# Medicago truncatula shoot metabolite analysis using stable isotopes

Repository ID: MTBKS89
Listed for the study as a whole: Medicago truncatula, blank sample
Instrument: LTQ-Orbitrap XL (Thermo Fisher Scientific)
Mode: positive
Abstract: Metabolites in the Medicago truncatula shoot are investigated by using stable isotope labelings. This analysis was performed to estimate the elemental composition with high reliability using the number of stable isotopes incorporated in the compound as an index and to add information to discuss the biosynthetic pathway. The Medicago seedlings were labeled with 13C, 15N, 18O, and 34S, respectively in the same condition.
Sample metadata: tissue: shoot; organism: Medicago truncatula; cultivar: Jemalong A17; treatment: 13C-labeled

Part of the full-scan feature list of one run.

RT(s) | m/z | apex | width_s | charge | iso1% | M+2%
2026 | 1003.638 | 1.5e5 | 12 | - | - | -
2026 | 975.635 | 1.3e5 | 12 | - | - | -
2026 | 109.407 | 1.2e5 | 12 | - | - | -
2026 | 1002.634 | 1.2e5 | 14 | - | - | -
2026 | 104.837 | 1.2e5 | 12 | - | - | -
2026 | 1023.703 | 1.2e5 | 12 | - | - | -
2026 | 109.519 | 1.2e5 | 12 | 3 | 25 | -
2026 | 109.296 | 1.2e5 | 12 | - | - | -
2031 | 491.300 | 3.6e5 | 9 | - | - | -
2031 | 492.303 | 3.3e5 | 12 | - | - | -
2031 | 490.296 | 3.2e5 | 9 | - | - | -
2031 | 519.331 | 2.4e5 | 9 | - | - | -
2031 | 520.334 | 2.2e5 | 12 | 1 | 55 | -
2031 | 489.293 | 2.2e5 | 9 | - | - | -
2031 | 493.306 | 1.9e5 | 9 | - | - | -
2031 | 518.328 | 1.9e5 | 12 | - | - | -
2031 | 517.324 | 1.4e5 | 9 | - | - | -
2036 | 230.248 | 2.7e5 | 10 | - | - | -
2043 | 408.260 | 2.0e5 | 103 | - | - | -
2045 | 228.269 | 2.3e5 | 12 | 1 | 16 | -
2057 | 1087.700 | 1.6e5 | 12 | 1 | 107 | -
2057 | 1086.697 | 1.2e5 | 12 | - | - | -
2076 | 1177.714 | 2.6e5 | 12 | 1 | 96 | 86
2076 | 1175.708 | 1.9e5 | 12 | 1 | 113 | -
2076 | 1174.704 | 1.3e5 | 14 | - | - | -
2081 | 333.351 | 1.3e5 | 10 | - | - | -
2081 | 334.355 | 1.2e5 | 10 | - | - | -
2095 | 418.299 | 1.5e5 | 370 | - | - | -
2103 | 1072.672 | 5.5e5 | 12 | 1 | 107 | 101
2103 | 1071.669 | 4.3e5 | 12 | - | - | -
2103 | 1070.666 | 3.3e5 | 12 | - | - | -
2103 | 1069.663 | 2.5e5 | 12 | - | - | -
2103 | 1068.659 | 1.6e5 | 15 | - | - | -
2103 | 1116.727 | 1.4e5 | 12 | 1 | 111 | -
2112 | 982.650 | 4.6e5 | 12 | 1 | 90 | 74
2112 | 981.646 | 4.6e5 | 10 | - | - | -
2112 | 980.643 | 3.8e5 | 12 | - | - | -
2112 | 979.640 | 3.1e5 | 10 | - | - | -
2112 | 941.512 | 2.9e5 | 12 | 1 | 55 | 19
2112 | 978.637 | 2.1e5 | 12 | - | - | -
